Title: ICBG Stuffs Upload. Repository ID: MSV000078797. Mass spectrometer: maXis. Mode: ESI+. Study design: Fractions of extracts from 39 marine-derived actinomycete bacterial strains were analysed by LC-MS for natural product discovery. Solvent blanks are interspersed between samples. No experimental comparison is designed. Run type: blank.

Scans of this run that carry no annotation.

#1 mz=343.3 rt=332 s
68.5 [247], 103.7 [203], 110.1 [220], 110.1 [198]
123.1 [192], 136.9 [165], 147.3 [241], 158.9 [230]
168.7 [126], 175.1 [258], 183.2 [357], 199.1 [203]
233.1 [263], 238.1 [170], 240.1 [176], 240.2 [154]
240.2 [999], 241.2 [192], 242.2 [241], 242.7 [143]
250.9 [187], 266.9 [154], 280.4 [198], 281.9 [307]
287.2 [170], 296.6 [192], 304.9 [192], 314.9 [187]

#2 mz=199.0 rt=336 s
46.1 [227], 76.3 [168], 77.0 [223], 78.5 [186]
91.0 [177], 102.0 [186], 109.0 [186], 121.0 [540]
122.0 [213], 122.9 [427], 123.0 [168], 133.0 [236]
134.9 [241], 139.0 [159], 141.0 [445], 142.5 [245]
146.4 [159], 149.4 [195], 151.0 [218], 153.0 [218]
157.0 [259], 159.0 [381], 171.0 [164], 175.0 [999]
176.0 [232], 177.0 [486], 182.9 [173], 193.0 [168]

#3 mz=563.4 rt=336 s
47.2 [215], 134.0 [200], 137.0 [200], 288.6 [175]
298.9 [160], 364.1 [200], 377.5 [275], 384.7 [160]
452.8 [175], 462.8 [130], 477.9 [250], 481.5 [185]
492.3 [145], 497.4 [130], 563.4 [999], 563.6 [40]

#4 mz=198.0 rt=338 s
87.0 [271], 99.6 [89], 102.1 [197], 111.0 [197]
121.0 [413], 122.9 [187], 131.3 [44], 133.9 [39]
136.0 [162], 139.0 [546], 140.0 [231], 140.9 [162]
151.0 [157], 157.0 [999], 158.0 [172], 159.0 [625]
167.0 [202], 171.0 [133], 175.0 [905], 177.0 [162]
181.1 [172], 198.0 [236]

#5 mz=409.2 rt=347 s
133.0 [120], 134.3 [115], 175.1 [107], 208.9 [110]
222.9 [131], 224.9 [101], 230.9 [181], 264.9 [120]
274.9 [161], 283.0 [126], 290.9 [140], 294.8 [110]
296.9 [118], 303.8 [126], 304.5 [145], 332.9 [120]
334.9 [107], 337.9 [104], 347.0 [107], 350.9 [224]
352.8 [107], 358.9 [137], 371.7 [107], 386.5 [161]
391.8 [126], 406.2 [118], 409.2 [999], 409.2 [104]

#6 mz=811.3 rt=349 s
92.7 [23], 158.1 [23], 184.5 [25], 199.1 [32]
207.7 [23], 215.9 [23], 223.1 [25], 227.0 [27]
237.1 [23], 249.1 [26], 264.2 [24], 265.9 [26]
275.6 [29], 313.0 [33], 321.7 [25], 327.0 [34]
409.2 [27], 410.2 [23], 425.1 [999], 426.1 [270]
426.2 [22], 427.1 [225], 428.1 [81], 429.2 [23]
556.9 [23], 632.7 [25], 671.1 [22], 677.7 [25]

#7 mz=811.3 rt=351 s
55.9 [41], 182.4 [39], 196.8 [41], 198.7 [36]
234.3 [35], 250.8 [43], 301.8 [44], 306.8 [48]
321.8 [42], 323.3 [41], 329.0 [35], 335.2 [47]
370.7 [34], 371.0 [45], 395.9 [33], 424.0 [38]
425.1 [46], 425.1 [999], 425.2 [111], 426.0 [35]
426.1 [360], 426.2 [37], 427.1 [174], 428.1 [35]
428.1 [35], 428.2 [49], 616.7 [33], 700.1 [32]

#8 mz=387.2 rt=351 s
47.9 [67], 55.6 [58], 71.9 [64], 77.9 [97]
88.7 [88], 93.1 [156], 95.1 [67], 103.1 [85]
105.1 [999], 106.1 [97], 119.1 [81], 120.1 [76]
121.1 [69], 128.1 [78], 129.1 [85], 155.3 [74]
162.0 [88], 201.1 [71], 201.1 [57], 256.4 [94]
266.8 [69], 273.9 [85], 278.9 [78], 291.6 [57]
320.9 [90], 337.9 [71], 338.9 [57], 387.2 [76]

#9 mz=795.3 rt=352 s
83.1 [59], 96.3 [56], 125.1 [70], 170.4 [75]
249.1 [59], 278.8 [86], 290.1 [64], 337.1 [65]
355.9 [67], 379.1 [64], 390.4 [67], 395.1 [59]
408.2 [59], 408.6 [53], 409.2 [999], 409.2 [67]
409.7 [53], 410.2 [209], 410.9 [89], 411.2 [111]
411.6 [53], 412.9 [73], 413.5 [53], 425.1 [70]
546.8 [59], 634.7 [69], 642.7 [61], 661.8 [61]

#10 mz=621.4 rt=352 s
104.6 [110], 169.1 [110], 205.1 [140], 234.9 [95]
250.1 [131], 324.6 [110], 334.9 [104], 395.1 [107]
409.2 [492], 409.4 [155], 410.2 [104], 425.8 [119]
435.8 [179], 481.8 [140], 497.0 [122], 509.9 [116]
514.8 [101], 517.8 [92], 548.0 [134], 550.8 [131]
565.1 [101], 566.1 [143], 610.7 [110], 618.8 [113]
619.6 [98], 621.4 [999], 621.5 [194], 621.5 [101]

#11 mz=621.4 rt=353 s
57.2 [106], 159.0 [91], 255.1 [144], 271.0 [94]
281.1 [120], 320.0 [135], 332.2 [106], 355.5 [118]
371.2 [103], 384.0 [170], 409.2 [256], 409.6 [109]
410.2 [112], 417.7 [85], 424.8 [144], 428.8 [94]
439.8 [147], 465.0 [85], 469.3 [106], 499.1 [112]
514.8 [82], 554.8 [109], 573.2 [100], 574.1 [88]
578.9 [106], 588.8 [118], 621.4 [999], 621.5 [109]

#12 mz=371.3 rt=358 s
119.1 [130], 166.1 [121], 180.1 [130], 183.1 [98]
184.9 [141], 193.2 [130], 213.9 [104], 236.1 [61]
248.7 [121], 258.9 [92], 268.3 [999], 268.5 [72]
268.8 [72], 269.3 [69], 269.3 [38], 269.6 [159]
270.3 [147], 282.0 [153], 299.9 [121], 320.9 [147]
334.9 [92], 336.9 [147], 338.9 [110], 354.4 [144]
354.9 [130], 355.9 [84], 359.9 [144], 369.1 [52]

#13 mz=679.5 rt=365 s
115.9 [140], 147.9 [166], 193.1 [241], 195.1 [232]
291.1 [145], 291.2 [158], 293.2 [158], 295.1 [171]
305.1 [245], 324.1 [153], 325.0 [193], 351.1 [180]
356.8 [158], 376.8 [202], 409.2 [294], 413.5 [166]
419.2 [145], 423.1 [197], 425.2 [145], 431.9 [158]
445.2 [210], 496.1 [149], 529.2 [188], 536.9 [153]
553.7 [140], 663.3 [193], 679.4 [999], 679.5 [158]

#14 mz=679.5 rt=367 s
86.0 [150], 111.0 [307], 189.1 [223], 279.2 [241]
282.9 [193], 334.5 [295], 387.2 [108], 409.2 [180]
456.8 [211], 465.2 [150], 487.9 [156], 492.1 [199]
500.8 [241], 518.8 [223], 542.2 [175], 554.4 [253]
555.5 [156], 557.4 [114], 569.4 [132], 601.7 [175]
610.0 [325], 635.4 [138], 668.7 [223], 673.7 [150]
676.4 [126], 677.3 [301], 679.5 [999], 679.7 [144]

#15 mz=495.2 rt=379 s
65.0 [229], 130.8 [368], 220.9 [215], 221.1 [264]
227.0 [187], 242.8 [278], 297.1 [305], 300.0 [208]
306.2 [194], 309.2 [319], 318.4 [278], 318.9 [389]
335.2 [375], 352.8 [215], 366.9 [347], 370.8 [319]
393.2 [215], 401.2 [264], 402.8 [222], 409.2 [236]
409.2 [437], 410.2 [215], 413.3 [243], 423.2 [187]
423.9 [389], 459.9 [208], 493.2 [298], 495.2 [999]

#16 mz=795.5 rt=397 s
135.0 [214], 225.1 [195], 227.0 [181], 227.1 [181]
288.9 [144], 388.3 [121], 430.8 [232], 466.7 [209]
513.8 [186], 566.8 [93], 575.8 [330], 578.9 [279]
590.2 [205], 594.7 [88], 620.7 [186], 624.9 [116]
635.8 [190], 660.3 [144], 691.5 [130], 732.7 [74]
749.7 [158], 751.0 [93], 765.8 [172], 776.0 [130]
776.0 [98], 793.4 [163], 793.5 [135], 795.5 [999]

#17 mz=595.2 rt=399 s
166.1 [163], 197.1 [122], 262.2 [111], 285.1 [111]
295.2 [166], 320.2 [104], 328.9 [130], 329.3 [133]
331.9 [130], 358.9 [141], 393.8 [141], 414.8 [133]
419.8 [115], 421.0 [111], 429.8 [159], 475.3 [144]
479.3 [100], 502.8 [144], 509.2 [178], 512.8 [92]
551.8 [122], 555.1 [126], 575.1 [115], 587.3 [118]
592.4 [126], 592.4 [148], 593.3 [122], 595.3 [999]

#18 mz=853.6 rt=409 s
227.0 [323], 235.1 [223], 239.0 [261], 320.9 [211]
322.9 [254], 326.9 [236], 358.3 [261], 372.2 [316]
418.9 [267], 429.3 [211], 440.8 [242], 503.5 [211]
511.1 [248], 559.2 [323], 565.4 [223], 567.2 [335]
572.8 [211], 585.4 [254], 591.7 [242], 602.8 [242]
612.8 [217], 648.2 [285], 671.7 [267], 690.7 [248]
705.8 [217], 719.3 [279], 722.2 [217], 853.6 [999]

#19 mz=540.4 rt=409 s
90.1 [97], 92.0 [116], 97.1 [119], 102.1 [245]
115.9 [113], 121.1 [95], 121.3 [142], 124.1 [190]
128.1 [108], 128.1 [148], 148.7 [105], 162.3 [108]
169.1 [105], 183.7 [108], 221.2 [108], 226.2 [121]
283.3 [517], 283.3 [134], 284.3 [232], 298.9 [100]
335.2 [97], 340.1 [121], 340.3 [999], 340.4 [95]
341.3 [158], 345.8 [124], 408.9 [100], 423.2 [121]

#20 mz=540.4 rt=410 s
45.2 [71], 95.0 [91], 102.1 [300], 105.1 [80]
109.1 [77], 123.1 [288], 123.9 [68], 128.1 [82]
175.1 [77], 190.0 [74], 208.0 [71], 217.2 [71]
225.1 [71], 236.1 [72], 249.0 [71], 253.1 [93]
274.2 [75], 283.3 [999], 284.3 [129], 324.6 [74]
332.3 [71], 340.3 [609], 340.4 [82], 341.3 [212]
342.3 [71], 366.3 [85], 379.5 [83], 540.4 [104]

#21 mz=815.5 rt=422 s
137.1 [264], 159.0 [159], 205.1 [212], 279.1 [300]
357.1 [253], 360.8 [165], 413.4 [288], 425.8 [253]
430.3 [229], 439.2 [223], 468.9 [188], 485.4 [235]
511.2 [241], 562.0 [264], 577.2 [194], 604.0 [353]
626.7 [217], 640.7 [212], 645.8 [282], 655.4 [200]
662.2 [264], 668.7 [235], 690.5 [311], 719.7 [159]
725.6 [200], 750.5 [194], 803.2 [247], 815.5 [999]

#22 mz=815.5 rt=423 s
179.1 [119], 199.1 [108], 267.0 [103], 271.1 [70]
288.9 [103], 323.0 [79], 359.3 [108], 388.9 [88]
425.8 [77], 445.3 [59], 452.7 [70], 507.3 [62]
551.4 [99], 560.8 [134], 574.3 [59], 582.9 [95]
587.1 [75], 589.1 [62], 601.4 [86], 602.7 [99]
630.7 [59], 632.7 [84], 671.2 [64], 690.4 [84]
730.4 [66], 730.4 [86], 731.4 [68], 815.5 [999]

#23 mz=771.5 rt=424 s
56.1 [141], 159.0 [161], 201.1 [148], 214.1 [219]
226.3 [151], 232.1 [124], 232.1 [138], 271.2 [192]
305.2 [165], 319.2 [114], 331.2 [124], 333.0 [131]
362.9 [118], 381.3 [114], 445.2 [135], 474.4 [118]
490.3 [128], 507.3 [145], 513.2 [111], 541.5 [158]
581.3 [165], 589.2 [131], 621.3 [155], 666.8 [232]
702.3 [131], 730.4 [158], 767.6 [121], 771.5 [999]

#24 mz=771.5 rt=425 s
183.1 [69], 184.9 [91], 197.1 [66], 198.6 [60]
205.4 [60], 214.1 [97], 227.0 [65], 235.8 [82]
287.1 [65], 321.2 [68], 340.3 [62], 375.2 [68]
399.3 [62], 402.8 [80], 430.1 [76], 436.2 [65]
451.8 [96], 457.3 [59], 520.1 [63], 528.8 [63]
556.9 [59], 622.8 [79], 641.1 [68], 685.4 [89]
688.8 [72], 769.4 [62], 771.5 [999], 771.8 [62]

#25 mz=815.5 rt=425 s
159.0 [283], 169.7 [231], 170.8 [219], 207.1 [266]
218.6 [283], 271.0 [219], 275.5 [173], 309.1 [196]
397.2 [167], 460.3 [260], 487.4 [243], 503.4 [231]
527.2 [173], 578.4 [225], 595.2 [225], 615.1 [185]
638.7 [185], 647.7 [248], 665.8 [289], 670.7 [167]
771.5 [219], 773.9 [289], 811.5 [271], 812.6 [179]
813.0 [191], 815.5 [999], 815.6 [370], 815.7 [225]

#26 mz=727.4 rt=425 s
164.0 [188], 171.1 [198], 300.9 [227], 322.9 [188]
347.2 [159], 347.2 [222], 361.2 [159], 373.3 [159]
375.2 [227], 419.2 [198], 432.8 [232], 477.9 [169]
480.3 [188], 487.2 [174], 508.0 [251], 525.4 [198]
527.2 [183], 561.4 [183], 571.4 [174], 581.3 [174]
628.2 [241], 641.3 [203], 643.3 [183], 685.7 [222]
686.4 [203], 723.9 [179], 727.5 [999], 727.5 [439]

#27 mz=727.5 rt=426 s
138.1 [90], 182.8 [112], 215.1 [101], 243.1 [93]
271.2 [97], 277.1 [108], 301.1 [108], 305.2 [84]
317.2 [108], 325.2 [90], 346.8 [93], 352.2 [125]
391.1 [84], 392.2 [86], 393.4 [105], 453.2 [97]
463.3 [95], 500.8 [88], 602.3 [86], 641.3 [118]
642.4 [118], 643.4 [84], 668.7 [90], 684.1 [118]
715.1 [86], 727.2 [88], 727.5 [999], 727.5 [118]

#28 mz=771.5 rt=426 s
49.5 [106], 142.1 [101], 153.0 [131], 159.0 [93]
169.1 [96], 200.1 [116], 214.1 [86], 227.0 [126]
230.1 [93], 263.9 [111], 314.5 [93], 371.2 [134]
377.2 [91], 412.8 [86], 417.4 [91], 463.2 [86]
467.8 [96], 531.3 [88], 537.3 [88], 594.7 [93]
601.3 [98], 639.2 [93], 648.4 [106], 651.3 [88]
686.4 [114], 723.0 [86], 734.3 [98], 771.5 [999]

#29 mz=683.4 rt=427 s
139.9 [142], 184.0 [171], 186.1 [116], 214.1 [90]
215.1 [96], 217.1 [90], 226.7 [90], 243.1 [174]
288.2 [119], 296.1 [148], 301.1 [148], 313.1 [90]
341.0 [134], 352.1 [125], 375.2 [107], 378.8 [110]
407.2 [105], 419.2 [90], 474.4 [99], 490.8 [96]
545.0 [116], 597.3 [134], 597.5 [93], 608.5 [110]
611.3 [122], 668.1 [125], 680.4 [93], 683.4 [999]

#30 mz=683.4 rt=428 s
95.1 [96], 98.3 [78], 119.8 [115], 141.1 [125]
155.1 [90], 183.1 [94], 221.0 [78], 230.1 [86]
237.1 [90], 244.1 [96], 259.1 [98], 261.1 [90]
287.2 [78], 322.9 [121], 331.2 [82], 375.2 [80]
405.2 [100], 447.9 [78], 507.8 [84], 540.9 [84]
547.9 [78], 550.2 [84], 551.7 [92], 559.3 [78]
597.3 [235], 683.1 [82], 683.4 [999], 683.6 [94]

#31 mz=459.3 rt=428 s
48.0 [217], 86.9 [328], 98.4 [217], 127.1 [222]
134.0 [172], 153.1 [166], 206.2 [207], 208.0 [76]
237.1 [207], 264.2 [141], 264.9 [182], 298.9 [146]
358.8 [172], 362.3 [146], 376.1 [212], 379.6 [91]
403.3 [121], 409.2 [151], 451.9 [146], 456.3 [166]
456.9 [76], 457.4 [101], 459.3 [999], 459.4 [187]
459.7 [71]

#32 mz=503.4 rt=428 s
59.6 [185], 119.8 [231], 179.0 [173], 188.1 [144]
192.9 [104], 223.1 [121], 225.1 [202], 279.1 [271]
310.2 [139], 317.1 [254], 322.9 [185], 334.6 [185]
364.9 [237], 365.2 [185], 371.2 [231], 376.4 [185]
387.2 [191], 391.2 [150], 397.2 [237], 415.2 [416]
435.3 [156], 445.3 [208], 447.2 [121], 465.3 [393]
485.3 [144], 486.2 [196], 498.7 [156], 503.3 [999]

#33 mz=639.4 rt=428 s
101.7 [212], 121.4 [245], 135.0 [167], 162.9 [175]
217.1 [163], 245.1 [224], 247.1 [159], 280.1 [188]
298.9 [151], 301.1 [167], 301.2 [155], 305.2 [212]
375.2 [175], 390.8 [184], 401.2 [188], 414.8 [200]
421.2 [163], 421.4 [184], 428.8 [167], 457.0 [175]
540.4 [200], 549.3 [163], 564.8 [175], 576.8 [151]
636.4 [155], 637.4 [184], 639.4 [999], 639.5 [151]

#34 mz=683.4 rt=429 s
72.1 [104], 156.1 [125], 159.0 [75], 169.0 [89]
170.1 [100], 185.1 [73], 205.1 [87], 207.1 [104]
215.1 [91], 216.1 [129], 251.6 [73], 254.1 [96]
276.9 [77], 321.1 [79], 347.2 [129], 357.3 [87]
395.2 [81], 437.2 [83], 464.1 [75], 523.5 [75]
577.1 [91], 597.3 [137], 598.3 [85], 599.4 [100]
641.9 [102], 677.3 [83], 680.9 [75], 683.4 [999]

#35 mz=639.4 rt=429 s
107.0 [102], 127.0 [88], 136.0 [82], 142.1 [80]
151.1 [82], 156.1 [88], 163.1 [112], 168.1 [104]
171.1 [98], 179.1 [80], 183.1 [80], 204.7 [100]
234.9 [94], 254.1 [80], 254.7 [118], 298.2 [86]
324.9 [80], 333.2 [86], 352.8 [82], 362.9 [92]
371.1 [90], 439.2 [84], 553.3 [138], 553.4 [104]
596.7 [82], 606.9 [90], 630.8 [90], 639.4 [999]

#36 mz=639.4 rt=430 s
109.1 [59], 111.0 [65], 127.0 [61], 135.1 [65]
171.1 [69], 172.1 [58], 183.1 [64], 200.1 [94]
204.1 [56], 207.1 [62], 230.1 [56], 236.2 [58]
248.1 [59], 271.2 [59], 341.4 [65], 342.9 [64]
347.2 [64], 391.2 [162], 393.9 [60], 419.2 [71]
423.0 [60], 432.8 [59], 437.3 [71], 513.3 [77]
553.3 [165], 554.3 [90], 623.6 [67], 639.4 [999]

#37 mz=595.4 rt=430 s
111.0 [92], 127.0 [72], 155.1 [69], 176.1 [67]
215.1 [74], 244.1 [78], 246.1 [76], 282.1 [69]
286.2 [83], 289.2 [85], 321.2 [85], 326.0 [88]
364.3 [69], 365.1 [67], 382.4 [79], 472.3 [72]
481.3 [76], 509.3 [175], 509.3 [111], 510.3 [81]
523.3 [69], 548.4 [76], 573.1 [72], 574.9 [74]
591.9 [102], 592.9 [79], 595.4 [999], 595.4 [124]

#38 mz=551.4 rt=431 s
83.9 [276], 99.0 [239], 123.1 [258], 161.1 [346]
199.1 [214], 215.1 [308], 219.1 [264], 221.9 [245]
245.1 [214], 272.7 [320], 277.2 [207], 279.2 [226]
283.3 [258], 287.1 [320], 303.5 [245], 319.2 [264]
335.2 [214], 340.3 [201], 382.8 [245], 429.3 [289]
457.4 [214], 473.4 [258], 479.3 [295], 489.3 [207]
493.3 [302], 519.4 [214], 533.3 [502], 551.4 [999]

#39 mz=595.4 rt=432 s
61.4 [56], 111.0 [57], 127.0 [69], 141.1 [57]
142.1 [109], 156.1 [56], 171.1 [161], 172.1 [60]
183.1 [198], 215.1 [96], 235.2 [72], 243.1 [112]
244.9 [60], 271.2 [71], 287.2 [60], 314.6 [66]
318.2 [59], 320.9 [58], 331.2 [77], 347.2 [64]
375.2 [58], 444.7 [68], 509.3 [111], 510.3 [58]
541.8 [59], 559.3 [78], 595.4 [999], 595.5 [88]

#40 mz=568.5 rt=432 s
102.1 [217], 103.1 [213], 123.1 [375], 127.1 [197]
129.1 [194], 155.8 [166], 157.6 [197], 172.0 [170]
195.1 [182], 209.1 [201], 257.4 [178], 267.3 [225]
284.2 [170], 291.2 [174], 299.0 [162], 300.9 [158]
308.3 [154], 312.3 [190], 314.3 [190], 326.3 [154]
347.1 [162], 363.8 [194], 366.9 [162], 368.4 [999]
369.4 [509], 394.4 [154], 546.4 [174], 565.4 [178]

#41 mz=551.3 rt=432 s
57.3 [78], 80.5 [84], 109.1 [118], 111.0 [94]
142.1 [84], 162.9 [111], 165.2 [82], 166.9 [86]
181.1 [82], 199.1 [103], 201.1 [86], 220.9 [109]
232.1 [92], 261.7 [143], 263.1 [84], 280.9 [82]
287.1 [105], 295.1 [99], 345.2 [86], 410.9 [84]
429.2 [86], 438.0 [80], 466.2 [82], 504.4 [92]
511.1 [103], 520.3 [80], 549.6 [88], 551.3 [999]

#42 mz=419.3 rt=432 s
55.9 [202], 85.1 [141], 97.0 [221], 101.1 [165]
110.7 [165], 122.0 [313], 151.0 [245], 165.1 [165]
170.1 [233], 219.1 [306], 220.9 [276], 221.1 [202]
222.9 [288], 291.1 [153], 291.2 [165], 293.1 [215]
307.1 [165], 323.7 [147], 347.3 [282], 375.2 [159]
389.5 [80], 402.3 [227], 409.2 [159], 417.2 [245]
417.4 [276], 419.3 [999], 419.3 [221], 419.5 [288]

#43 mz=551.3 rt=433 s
47.8 [58], 74.2 [64], 95.1 [61], 111.0 [65]
127.0 [118], 139.1 [65], 141.0 [83], 142.1 [70]
155.1 [65], 156.1 [69], 170.1 [60], 199.1 [95]
207.1 [60], 227.1 [92], 272.2 [61], 287.1 [69]
304.2 [60], 315.2 [60], 336.6 [73], 366.2 [61]
389.2 [60], 425.2 [80], 439.2 [73], 465.3 [156]
466.2 [141], 479.3 [61], 514.7 [69], 551.4 [999]

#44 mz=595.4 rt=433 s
142.1 [196], 148.1 [331], 155.1 [281], 163.1 [247]
169.1 [241], 171.1 [264], 186.1 [230], 193.1 [213]
234.1 [270], 235.1 [196], 252.9 [208], 365.2 [270]
377.2 [191], 416.0 [298], 416.9 [225], 434.8 [270]
489.3 [292], 505.3 [191], 506.2 [264], 509.3 [219]
525.3 [202], 525.8 [213], 538.3 [219], 555.6 [202]
556.3 [208], 584.8 [270], 595.4 [999], 595.4 [213]

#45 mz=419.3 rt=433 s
80.3 [112], 98.7 [186], 99.6 [177], 135.0 [246]
142.1 [200], 149.6 [200], 159.0 [186], 222.9 [181]
235.1 [139], 235.1 [46], 260.9 [181], 277.2 [177]
293.1 [139], 321.1 [251], 334.8 [223], 402.2 [74]
417.3 [237], 419.3 [999], 419.6 [107]

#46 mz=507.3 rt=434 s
134.4 [73], 171.1 [60], 205.1 [95], 232.1 [66]
232.6 [59], 239.1 [60], 243.1 [48], 260.1 [63]
309.1 [54], 311.8 [52], 315.2 [60], 350.6 [48]
357.6 [56], 379.3 [54], 392.9 [59], 393.3 [52]
422.2 [58], 422.2 [48], 423.2 [58], 437.2 [84]
446.1 [65], 472.8 [56], 495.4 [54], 504.4 [54]
505.3 [54], 505.4 [63], 507.3 [999], 507.4 [157]

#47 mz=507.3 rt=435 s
45.0 [55], 75.3 [57], 92.1 [57], 111.0 [54]
125.5 [65], 127.0 [127], 135.1 [55], 143.0 [55]
175.4 [53], 191.3 [58], 193.0 [54], 200.1 [54]
227.2 [64], 243.2 [57], 245.1 [63], 259.1 [102]
276.0 [69], 280.9 [53], 347.2 [54], 356.9 [54]
418.3 [53], 421.2 [276], 421.3 [56], 431.7 [63]
440.4 [64], 507.2 [55], 507.3 [58], 507.3 [999]

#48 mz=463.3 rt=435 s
108.8 [54], 156.1 [44], 171.0 [53], 171.1 [60]
185.6 [55], 186.1 [53], 196.0 [54], 199.1 [95]
230.0 [48], 257.2 [54], 266.1 [56], 287.9 [77]
332.1 [59], 333.2 [51], 337.2 [57], 348.0 [46]
350.9 [43], 377.2 [145], 378.2 [50], 390.3 [50]
401.2 [46], 420.2 [49], 447.3 [53], 449.1 [62]
463.0 [43], 463.1 [66], 463.3 [999], 463.4 [57]

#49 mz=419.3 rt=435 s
91.7 [59], 109.8 [105], 112.1 [62], 149.1 [127]
150.1 [149], 155.1 [152], 155.5 [53], 173.1 [143]
181.1 [149], 187.1 [161], 206.1 [177], 208.5 [118]
240.9 [140], 243.1 [74], 263.2 [84], 277.2 [118]
285.2 [112], 293.1 [220], 295.1 [115], 301.2 [149]
333.2 [161], 348.2 [127], 359.3 [127], 363.9 [90]
380.2 [81], 416.1 [78], 419.3 [999], 419.3 [118]

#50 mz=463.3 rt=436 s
95.5 [47], 109.6 [43], 111.0 [102], 125.1 [48]
127.0 [116], 144.0 [50], 155.0 [54], 155.1 [42]
157.0 [48], 171.1 [112], 186.1 [108], 188.1 [58]
199.1 [150], 206.2 [46], 213.5 [53], 215.1 [102]
285.4 [49], 331.2 [48], 337.2 [52], 366.4 [44]
377.2 [137], 378.2 [80], 417.1 [53], 419.2 [46]
420.3 [53], 445.3 [49], 463.3 [999], 463.4 [60]

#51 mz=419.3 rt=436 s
76.7 [36], 78.2 [42], 110.0 [36], 115.6 [41]
132.0 [35], 142.1 [51], 155.1 [31], 159.0 [55]
171.1 [63], 172.1 [46], 192.8 [39], 193.9 [34]
197.9 [37], 198.1 [32], 226.9 [35], 249.0 [40]
257.6 [32], 257.8 [34], 292.4 [31], 293.1 [113]
294.1 [70], 333.2 [65], 348.2 [33], 356.5 [36]
363.8 [40], 390.4 [33], 419.2 [37], 419.3 [999]
